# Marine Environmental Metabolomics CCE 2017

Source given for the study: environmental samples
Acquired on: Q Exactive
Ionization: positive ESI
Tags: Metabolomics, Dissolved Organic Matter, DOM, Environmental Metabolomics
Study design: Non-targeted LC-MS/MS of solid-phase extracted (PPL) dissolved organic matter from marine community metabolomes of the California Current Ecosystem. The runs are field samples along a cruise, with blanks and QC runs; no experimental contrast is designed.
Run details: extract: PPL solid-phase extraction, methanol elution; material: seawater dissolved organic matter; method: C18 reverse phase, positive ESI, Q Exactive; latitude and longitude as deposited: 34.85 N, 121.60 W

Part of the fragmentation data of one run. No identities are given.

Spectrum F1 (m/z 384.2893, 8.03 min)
81.0700:20 93.0697:21 95.0855:60 105.0699:27 107.0856:60 122.0965:166 133.1013:22 349.2007:36 366.2801:110 384.2901:999

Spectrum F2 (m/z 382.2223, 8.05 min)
81.0701:75 107.0856:82 147.1168:98 273.1850:175 283.1693:82 291.1945:165 301.1781:165 319.1902:175 347.1855:999 365.1967:468

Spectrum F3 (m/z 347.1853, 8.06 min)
95.0856:74 119.0856:81 193.0860:151 263.1647:87 283.1685:112 287.1638:90 301.1792:167 311.1636:105 329.1744:246 347.1841:999

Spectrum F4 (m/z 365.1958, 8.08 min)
107.0856:272 109.1013:274 121.1013:272 145.1012:304 283.1686:266 301.1799:445 319.1903:293 329.1743:310 347.1862:621 365.1956:999

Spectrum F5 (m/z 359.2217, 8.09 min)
97.0648:59 119.0856:46 147.0804:54 243.1379:999 299.2000:105 359.2209:62

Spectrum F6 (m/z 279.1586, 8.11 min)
97.0648:195 113.0961:394 155.1068:999 177.0914:113 187.1125:113 201.1269:138 219.1382:231 233.1542:108 261.1480:190 279.1582:661

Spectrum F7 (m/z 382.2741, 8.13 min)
79.0544:24 81.0700:20 93.0700:24 95.0856:22 105.0700:24 107.0856:51 119.0854:12 122.0965:213 364.2640:106 382.2746:999

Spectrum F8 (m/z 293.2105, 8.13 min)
85.0286:504 95.0856:518 107.0856:904 119.0855:543 121.1014:539 133.1014:622 135.1169:848 159.1169:529 167.1069:479 175.1483:999

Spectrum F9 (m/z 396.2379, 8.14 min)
83.0492:999 95.0493:362 95.0859:460 107.0857:451 139.1117:394 145.1017:321 159.1172:336 163.1123:333 165.0913:934 179.1434:367

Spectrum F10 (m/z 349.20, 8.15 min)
107.0856:233 133.1011:231 151.0753:442 271.1693:276 285.1848:415 303.1944:221 313.1797:448 331.1531:250 331.1899:792 349.2003:999

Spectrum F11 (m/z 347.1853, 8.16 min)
107.0857:113 145.1014:110 171.1175:128 269.1541:108 283.1688:213 287.1640:142 301.1795:223 311.1635:184 329.1747:310 347.1843:999

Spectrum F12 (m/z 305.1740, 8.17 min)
109.0650:108 151.0755:110 203.1069:247 227.1428:113 245.1163:102 245.1539:164 247.1320:125 259.1687:134 287.1636:300 305.1733:999

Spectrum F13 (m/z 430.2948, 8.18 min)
81.0337:95 93.0700:127 95.0492:153 96.0808:889 107.0855:104 109.0648:167 112.0758:812 121.0649:110 121.1013:90 430.2956:999

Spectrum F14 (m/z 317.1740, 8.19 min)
119.0857:132 145.1013:124 157.1014:118 161.0962:130 211.1115:116 257.1528:141 271.1699:262 299.1634:283 299.2004:139 317.1736:999

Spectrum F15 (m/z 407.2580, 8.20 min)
93.0699:129 95.0493:187 105.0700:164 119.0856:140 145.1013:183 151.0755:131 157.1014:185 171.1169:157 203.1430:138 407.2585:999

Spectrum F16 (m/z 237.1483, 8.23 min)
107.0856:274 123.0805:364 149.1326:357 159.1170:282 173.1327:284 177.1275:439 179.1069:592 195.1381:623 219.1382:375 237.1486:999

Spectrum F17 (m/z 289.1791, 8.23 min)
85.0286:403 125.0599:159 133.1012:255 145.1013:167 151.0755:779 165.0912:141 187.1482:189 191.1067:192 271.1691:999 289.1795:493

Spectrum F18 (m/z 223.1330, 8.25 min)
83.0857:339 85.0285:381 97.0285:380 107.0856:999 121.1012:361 125.0962:510 139.1120:356 163.1118:554 181.1224:599 223.1323:477

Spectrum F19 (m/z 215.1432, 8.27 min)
95.0492:121 119.0857:123 145.1013:201 157.1014:94 159.0806:168 173.0964:95 182.1093:125 187.1484:95 197.1325:270 215.1434:999

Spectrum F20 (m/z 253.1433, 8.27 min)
85.0285:467 119.0858:391 147.0807:561 149.0963:414 165.0911:449 189.1275:439 193.1227:742 207.1380:387 235.1328:712 253.1429:999

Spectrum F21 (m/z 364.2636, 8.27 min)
107.0854:17 134.0965:134 146.0964:51 186.1271:20 198.1269:31 200.1434:107 214.1595:21 215.1672:18 242.1542:23 364.2638:999

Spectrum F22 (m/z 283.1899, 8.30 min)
83.0857:138 85.0650:176 105.0699:117 121.1013:638 145.1013:187 147.1169:999 167.1069:115 187.1483:129 205.1589:471 223.1696:730

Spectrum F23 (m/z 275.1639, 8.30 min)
119.0858:67 145.1015:75 157.1014:57 159.0812:78 171.1168:56 173.0966:66 197.1327:100 215.1434:999 257.1540:65 275.1631:360

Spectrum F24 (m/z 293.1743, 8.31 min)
95.0856:414 107.0856:375 113.0961:322 121.1011:350 149.0963:999 155.1068:751 233.1166:366 247.1699:329 275.1639:378 293.1732:736

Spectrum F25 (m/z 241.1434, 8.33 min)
107.0856:323 121.1012:999 125.0962:380 135.1169:879 163.1118:522 177.1274:245 181.1223:315 205.1225:520 223.1329:362 241.1431:615

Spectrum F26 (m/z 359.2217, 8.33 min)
95.0491:399 119.0858:186 147.0805:360 149.0964:339 150.0918:223 159.0808:237 243.1378:999 281.1894:593 341.1757:199 359.2214:362

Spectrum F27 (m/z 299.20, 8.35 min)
91.0543:273 93.0700:304 95.0492:253 95.0856:251 107.0859:358 147.0807:568 157.1015:251 171.1170:268 243.1380:999 299.2004:945

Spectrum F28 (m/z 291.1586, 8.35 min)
107.0857:143 109.0285:999 123.0806:139 151.0755:613 175.0755:156 189.1274:164 207.1381:240 231.1382:577 273.1842:173 291.1576:469

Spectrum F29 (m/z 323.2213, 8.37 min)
81.0701:475 105.0700:467 119.0857:602 121.1012:711 133.1012:999 135.1167:467 147.1169:884 213.1640:871 231.1745:922 323.2223:641

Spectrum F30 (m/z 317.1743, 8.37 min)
119.0856:126 135.0807:135 145.1010:144 187.1117:173 193.1223:185 235.1320:249 271.1695:193 299.1637:222 299.1994:175 317.1739:999

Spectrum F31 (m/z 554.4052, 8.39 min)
95.0855:64 156.1021:101 238.1802:80 312.2165:119 444.3485:74 462.3591:78 480.3695:54 518.3845:163 536.3948:227 554.4057:999

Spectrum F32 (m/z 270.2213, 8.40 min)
84.0809:59 91.0543:48 93.0700:90 105.0699:64 123.1043:103 124.1122:74 134.0966:46 136.1122:999 145.1013:57 270.2215:818

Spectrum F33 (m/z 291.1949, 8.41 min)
109.0649:294 111.0805:423 123.0804:251 151.0755:999 189.1275:434 207.1383:729 231.1385:238 273.1509:238 273.1841:337 291.1948:830

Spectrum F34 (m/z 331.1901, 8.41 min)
85.0286:88 107.0857:80 119.0860:82 145.1017:70 151.0755:83 157.1013:70 177.0897:74 285.1849:105 313.1797:131 331.1887:999

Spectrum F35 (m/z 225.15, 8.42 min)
83.0856:130 100.1121:999 143.1179:191 225.1492:872

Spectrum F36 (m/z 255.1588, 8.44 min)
95.0855:45 109.1012:158 125.0962:42 137.0962:58 139.0754:113 149.1326:115 151.1482:105 167.1432:80 195.1380:999 255.1587:93

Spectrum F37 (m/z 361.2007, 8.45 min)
81.0701:184 99.0441:83 127.0391:999 140.1435:56 159.1169:76 269.1535:147 273.1121:129 311.1628:56 329.1747:212 361.2011:726

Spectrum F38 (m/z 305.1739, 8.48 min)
107.0855:325 109.0651:130 119.0857:148 125.0963:174 165.0547:280 245.1535:142 259.1691:183 263.1631:169 287.1640:462 305.1737:999

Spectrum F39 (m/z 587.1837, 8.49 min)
120.0444:99 227.1180:260 264.9691:189 269.1277:176 282.9804:190 287.1369:999 323.1463:194 414.1458:178 551.2310:252 587.1818:539

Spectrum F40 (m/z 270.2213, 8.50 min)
84.0809:62 91.0541:65 93.0700:104 95.0856:62 105.0699:70 123.1042:151 124.1121:113 136.1122:981 145.1014:56 270.2213:999

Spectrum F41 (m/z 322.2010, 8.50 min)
107.0857:568 109.0650:235 125.0963:376 165.0549:641 259.1696:251 263.1631:239 287.1639:904 304.1959:134 305.1743:999 322.2057:405

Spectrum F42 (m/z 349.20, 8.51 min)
105.0700:177 107.0855:190 109.1013:186 119.0859:198 133.1014:175 271.1687:234 285.1842:223 313.1791:254 331.1906:398 349.1999:999

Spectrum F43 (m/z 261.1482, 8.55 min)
145.1011:35 159.0806:27 159.1170:59 161.0961:68 173.0961:32 173.1325:36 183.1169:45 187.1119:449 201.1274:149 261.1486:999

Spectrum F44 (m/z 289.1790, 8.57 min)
109.0651:63 151.0756:999 271.1694:67 289.1794:147

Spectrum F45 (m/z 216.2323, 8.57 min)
83.0857:141 97.1013:109 198.2218:999 216.2326:87

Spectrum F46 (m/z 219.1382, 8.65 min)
135.0802:72 149.0600:70 159.1171:94 163.0753:192 164.0832:248 173.1326:73 177.0910:999 191.1063:105 201.1281:63 219.1381:711

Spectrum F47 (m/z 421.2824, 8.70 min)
80.0496:73 91.0543:49 93.0699:49 94.0652:340 119.0856:62 133.1013:50 142.0265:95 245.2264:61 262.2527:999 280.2632:116

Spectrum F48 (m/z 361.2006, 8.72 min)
81.0700:98 99.0441:61 127.0390:741 159.1169:64 269.1534:149 273.1111:81 311.1629:51 329.1746:179 343.1903:59 361.2002:999

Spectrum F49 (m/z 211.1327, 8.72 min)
133.1012:74 151.1118:999 165.1275:132 193.1235:50 211.1323:211

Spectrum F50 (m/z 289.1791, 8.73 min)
95.0492:67 109.0648:249 109.1012:78 151.0755:999 187.1118:60 213.1278:51 229.1591:54 231.1378:73 271.1694:100 289.1789:320

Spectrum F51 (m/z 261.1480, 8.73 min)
145.1012:41 159.0809:42 159.1169:62 161.0963:72 173.1323:42 183.1167:41 187.1118:588 201.1273:165 229.1219:35 261.1484:999

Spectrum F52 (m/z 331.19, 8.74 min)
81.0700:53 107.0856:54 119.0857:56 123.0443:78 151.0757:60 187.1119:53 271.1694:59 285.1848:69 313.1793:135 331.1886:999

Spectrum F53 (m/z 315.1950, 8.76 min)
93.0698:27 107.0852:30 119.0858:49 133.1008:32 157.1009:34 159.1172:39 251.1796:51 269.1897:27 297.1841:235 315.1942:999

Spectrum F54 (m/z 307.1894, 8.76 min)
107.0858:278 109.0648:312 109.1012:321 119.0856:249 121.1010:458 145.1013:298 215.1435:251 233.1539:431 289.1797:523 307.1891:999

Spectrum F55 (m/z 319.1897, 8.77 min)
107.0855:278 109.1013:707 119.0854:219 133.1013:247 157.1012:235 185.1331:220 259.1318:265 273.1843:345 301.1795:533 319.1891:999

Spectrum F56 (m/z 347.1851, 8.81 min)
119.0857:136 121.1014:155 159.1170:130 171.1170:120 283.1695:119 287.1637:134 301.1799:173 311.1623:146 329.1745:258 347.1837:999

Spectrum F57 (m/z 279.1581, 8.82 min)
133.1016:78 145.1012:85 159.1169:146 161.0962:91 163.0756:90 173.1327:74 201.1278:86 219.1381:999 233.1522:77 279.1589:511

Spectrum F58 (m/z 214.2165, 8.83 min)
81.0700:138 83.0856:72 95.0855:195 97.1012:69 109.1012:92 123.1168:32 149.9406:19 196.2059:48 197.1900:9 214.2166:999

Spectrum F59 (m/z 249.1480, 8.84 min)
95.0492:483 99.0440:260 119.0855:318 137.0964:263 147.0805:255 149.0963:243 175.1116:274 189.1277:362 231.1378:400 249.1475:999

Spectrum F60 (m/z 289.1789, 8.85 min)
109.0648:206 145.1012:128 151.0753:368 171.1169:132 229.1590:174 243.1748:158 247.1696:125 271.1329:147 271.1693:294 289.1792:999

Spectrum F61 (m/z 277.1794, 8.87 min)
81.0700:225 95.0856:166 119.0857:164 137.0597:999 175.1120:201 217.1222:184 231.1380:176 231.1744:170 259.1682:180 277.1784:622

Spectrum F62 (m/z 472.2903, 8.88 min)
81.0702:231 95.0855:321 107.0858:173 109.1012:281 123.1166:156 131.0857:139 260.2374:758 278.2475:999 449.0536:142 454.2799:423

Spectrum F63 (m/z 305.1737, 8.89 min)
107.0853:105 119.0855:108 147.0805:133 151.0749:121 159.1168:146 227.1432:142 245.1535:155 259.1691:133 287.1638:295 305.1734:999

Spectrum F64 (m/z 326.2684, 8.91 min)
80.0497:110 82.0652:367 93.0699:96 94.0650:169 110.0600:202 112.0757:120 155.1053:137 181.1589:293 290.2476:108 308.2577:999

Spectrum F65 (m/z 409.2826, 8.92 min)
284.2580:999 345.2041:41

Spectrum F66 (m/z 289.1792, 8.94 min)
109.0648:130 121.1012:116 145.1012:105 149.0598:732 149.0960:115 151.0754:197 189.1274:112 191.1066:264 271.1687:571 289.1790:999

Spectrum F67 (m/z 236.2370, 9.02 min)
81.0700:651 83.0855:95 93.0700:162 95.0856:321 107.0855:187 109.1012:310 121.1012:163 123.1168:323 140.1432:138 236.2372:999

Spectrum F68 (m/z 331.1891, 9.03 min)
105.0699:52 107.0854:62 119.0853:58 151.0749:55 171.1175:53 229.1223:54 271.1689:54 285.1841:82 313.1792:109 331.1880:999

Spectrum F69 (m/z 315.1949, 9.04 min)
105.0699:80 107.0855:183 119.0858:91 135.0804:276 157.1014:82 159.1171:97 209.1326:72 251.1795:99 297.1843:207 315.1950:999

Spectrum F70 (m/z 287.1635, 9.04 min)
107.0857:150 109.0649:224 119.0853:150 157.1013:166 161.0595:286 240.9104:160 241.1593:212 245.1537:598 269.1531:193 287.1632:999

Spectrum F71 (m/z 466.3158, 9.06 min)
109.1012:322 121.1010:206 135.1169:232 147.1168:206 159.1170:234 161.1327:186 184.0734:999 430.2960:363 448.3047:207 466.3167:423

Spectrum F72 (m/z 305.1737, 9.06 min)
109.0651:185 121.1012:612 159.1171:179 165.0546:299 193.0858:207 207.1017:280 245.1543:193 259.1694:199 287.1641:999 305.1730:963

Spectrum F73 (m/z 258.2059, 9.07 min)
81.0700:110 121.1014:90 147.1170:89 163.1482:198 173.1328:84 180.1748:210 181.1590:96 223.1695:152 226.1803:999 241.1804:93

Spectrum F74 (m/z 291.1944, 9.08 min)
119.0854:115 175.1119:133 177.0909:165 229.1587:122 231.1385:164 231.1743:254 255.1741:141 259.1323:157 273.1845:999 291.1947:639

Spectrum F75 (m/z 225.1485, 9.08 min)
85.0650:106 97.1013:121 99.0441:330 99.0804:367 109.1013:113 123.0804:207 126.1040:225 127.1117:268 207.1380:196 225.1485:999

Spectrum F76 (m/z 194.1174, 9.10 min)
107.0494:23 135.0440:335 161.0959:37 162.0913:69 176.1069:87 177.1149:278 194.1176:999

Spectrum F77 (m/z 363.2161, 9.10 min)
95.0857:83 101.0598:118 110.0710:86 129.0547:462 159.1167:108 215.1071:97 271.1686:107 275.1276:104 331.1894:183 363.2159:999

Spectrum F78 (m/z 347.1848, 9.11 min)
159.1170:224 161.0596:177 171.1171:158 183.1168:276 239.1795:180 245.1535:163 255.1738:408 283.1687:301 301.1791:389 347.1841:999

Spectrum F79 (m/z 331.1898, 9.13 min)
107.0855:169 119.0855:109 144.0806:142 171.1171:109 267.1743:115 271.1683:143 285.1843:199 295.1691:113 313.1793:318 331.1892:999

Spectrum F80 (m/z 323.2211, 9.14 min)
91.0541:412 105.0697:381 119.0854:413 121.1010:635 133.1010:999 135.1165:439 147.1166:733 213.1635:837 231.1741:750 323.2210:410

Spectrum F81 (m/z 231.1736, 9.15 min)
91.0542:120 105.0699:222 119.0855:112 131.0855:164 133.1011:256 145.1012:128 147.1168:311 171.1168:141 213.1637:524 231.1743:999

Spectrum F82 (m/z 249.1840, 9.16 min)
93.0700:289 95.0855:186 107.0855:257 121.1012:550 135.1169:388 147.1169:179 189.1638:167 213.1641:187 231.1743:186 249.1848:999

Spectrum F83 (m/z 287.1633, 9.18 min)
83.0493:184 105.0699:142 119.0855:184 145.1012:159 149.0597:276 159.1169:160 185.1324:166 227.1432:142 269.1536:222 287.1633:999

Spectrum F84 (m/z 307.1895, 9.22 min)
97.0647:198 109.0648:187 109.1014:218 113.0961:356 151.0755:250 155.1068:999 205.1227:204 231.1386:190 289.1796:246 307.1891:303

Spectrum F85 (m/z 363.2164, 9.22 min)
81.0702:191 95.0855:215 107.0857:221 119.0855:191 121.1014:237 129.0547:253 157.1017:180 299.2001:175 345.2060:208 363.2157:999

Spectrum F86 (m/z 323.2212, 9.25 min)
91.0542:354 93.0699:413 119.0855:447 121.1012:602 133.1012:910 145.1011:403 147.1168:725 213.1637:916 231.1745:999 323.2217:494

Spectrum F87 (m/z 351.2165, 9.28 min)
81.0699:350 95.0856:334 119.0857:339 133.1012:345 147.1173:327 161.1330:372 235.1325:999 259.2059:356 333.2058:441 351.2158:652

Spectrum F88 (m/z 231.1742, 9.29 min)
91.0542:121 105.0699:199 119.0856:110 131.0856:163 133.1012:259 145.1012:132 147.1168:321 171.1168:138 213.1638:555 231.1744:999

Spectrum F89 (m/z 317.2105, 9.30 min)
95.0856:342 107.0854:392 109.1014:332 119.0857:540 133.1012:396 145.1014:473 271.1692:515 299.1639:446 299.1996:536 317.2105:999

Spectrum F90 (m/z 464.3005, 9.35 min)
107.0855:607 109.1012:999 121.1012:723 135.1168:901 151.1118:808 159.1170:654 162.0762:733 171.1169:573 428.2800:797 446.2897:565

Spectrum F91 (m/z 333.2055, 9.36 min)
81.0700:157 107.0856:159 119.0856:163 151.0753:175 171.1173:127 173.1323:149 259.1331:150 273.1847:126 315.1953:289 333.2058:999

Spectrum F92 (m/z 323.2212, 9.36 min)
105.0699:374 119.0857:404 121.1011:484 133.1012:941 147.1168:798 155.1067:416 171.1169:405 213.1638:865 231.1743:999 323.2218:478

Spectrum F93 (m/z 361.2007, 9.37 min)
81.0701:92 95.0855:118 105.0699:89 119.0857:105 121.1012:102 133.1012:100 151.0754:119 329.1749:89 343.1909:104 361.2004:999

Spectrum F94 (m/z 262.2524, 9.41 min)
81.0700:167 93.0699:127 95.0855:188 105.0699:161 107.0855:214 119.0855:132 121.1011:127 124.1121:117 245.2263:89 262.2526:999

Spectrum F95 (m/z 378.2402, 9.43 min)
79.0543:47 80.0496:134 91.0542:83 93.0699:71 94.0651:536 95.0855:56 105.0699:70 119.0856:107 245.2260:53 262.2527:999

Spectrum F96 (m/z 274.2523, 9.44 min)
81.0701:388 93.0698:221 95.0855:336 105.0699:263 107.0855:190 109.1011:206 119.0854:328 164.1434:479 256.2632:317 274.2524:999

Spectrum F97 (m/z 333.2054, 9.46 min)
93.0699:233 105.0700:165 107.0855:359 119.0854:171 133.1008:183 135.0804:181 145.1012:187 149.0962:378 315.1956:254 333.2061:999

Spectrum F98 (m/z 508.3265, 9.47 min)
86.0965:46 104.1070:999 132.1019:211 178.1073:55 508.3271:667

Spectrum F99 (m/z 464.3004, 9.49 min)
107.0855:565 109.1012:981 121.1011:750 135.1168:915 151.1118:731 159.1168:624 171.1168:574 185.1325:559 428.2794:999 446.2900:666

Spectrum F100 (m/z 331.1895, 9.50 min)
95.0855:892 129.0699:583 141.0699:334 143.0855:477 155.0856:388 157.1012:319 169.1011:378 183.1168:341 239.1794:336 331.1886:999

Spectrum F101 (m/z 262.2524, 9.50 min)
81.0700:151 93.0699:135 95.0855:216 105.0699:140 107.0855:257 119.0855:182 121.1012:170 149.1325:114 245.2262:152 262.2527:999

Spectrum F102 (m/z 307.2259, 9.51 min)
81.0700:614 93.0699:558 95.0855:517 107.0856:392 109.1011:328 121.1011:574 135.1168:417 149.1325:363 215.1795:779 307.2264:999

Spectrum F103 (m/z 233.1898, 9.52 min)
93.0700:258 107.0856:185 121.1012:190 131.0856:195 135.1168:327 149.1326:320 159.1170:202 173.1324:237 215.1796:695 233.1900:999

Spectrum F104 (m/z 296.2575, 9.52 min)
79.0545:137 81.0700:273 82.0654:151 86.0601:132 93.0698:146 95.0856:295 107.0854:165 109.1014:173 121.1011:240 278.2473:999

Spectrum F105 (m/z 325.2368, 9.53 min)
81.0700:539 93.0699:578 95.0855:462 107.0856:412 121.1011:594 135.1168:834 149.1325:510 159.1166:334 215.1796:999 233.1900:833

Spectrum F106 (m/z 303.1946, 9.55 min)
95.0855:100 107.0855:73 123.0804:208 133.1011:91 151.0755:289 161.0961:102 179.1066:138 189.1276:114 207.1380:172 303.1942:999

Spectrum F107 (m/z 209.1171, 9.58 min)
163.1117:57 191.1066:999 209.1172:155

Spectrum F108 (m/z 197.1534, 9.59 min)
81.0700:222 83.0857:181 95.0856:746 123.0804:784 135.1167:150 137.1325:579 141.0910:999 155.1431:525 179.1065:264 197.1527:353

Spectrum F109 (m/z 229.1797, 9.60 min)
81.0701:91 83.0857:129 95.0856:333 123.0803:358 137.1324:431 141.0910:719 155.1430:999 169.1587:199 197.1536:898 211.1263:76

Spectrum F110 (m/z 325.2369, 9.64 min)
79.0544:340 81.0701:507 93.0699:541 95.0856:437 107.0856:453 121.1012:632 135.1168:726 149.1326:535 215.1796:999 233.1900:904

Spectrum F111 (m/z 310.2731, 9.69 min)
81.0700:999 86.0601:475 93.0698:188 95.0855:494 109.1012:208 121.1012:151 123.1169:160 135.1168:142 179.1796:151 292.2628:623

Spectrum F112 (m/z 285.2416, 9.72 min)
81.0700:164 83.0856:65 85.1013:212 95.0855:291 97.1012:74 109.1012:146 123.1168:72 211.2056:74 229.2162:96 285.2420:999

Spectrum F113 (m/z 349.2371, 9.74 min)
95.0856:377 131.0855:394 133.1014:366 145.1010:397 173.1324:515 215.1796:999 229.1953:626 239.1795:601 257.1898:991 349.2375:545

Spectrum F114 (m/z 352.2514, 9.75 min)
81.0684:103 95.0837:145 105.9938:74 109.0993:111 123.1148:53 124.0043:578 252.2688:122 260.2084:59 334.2409:999 352.2536:319

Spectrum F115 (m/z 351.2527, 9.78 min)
95.0855:358 119.0855:381 121.1011:441 133.1012:402 147.1168:385 161.1325:707 175.1481:521 241.1951:749 259.2054:979 351.2533:999

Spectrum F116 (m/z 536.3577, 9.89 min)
86.0965:61 104.1070:999 132.1020:199 178.1077:50 184.0736:158 536.3589:699

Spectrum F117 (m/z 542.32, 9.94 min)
81.0700:87 86.0965:445 95.0855:82 104.1070:418 146.9818:999 184.0734:791 337.2735:341 359.2555:77 483.2484:655 542.3228:374

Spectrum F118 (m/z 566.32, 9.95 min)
81.0700:69 86.0965:465 93.0699:62 104.1070:549 146.9818:814 184.0735:999 361.2737:82 383.2562:212 507.2485:842 566.3234:306
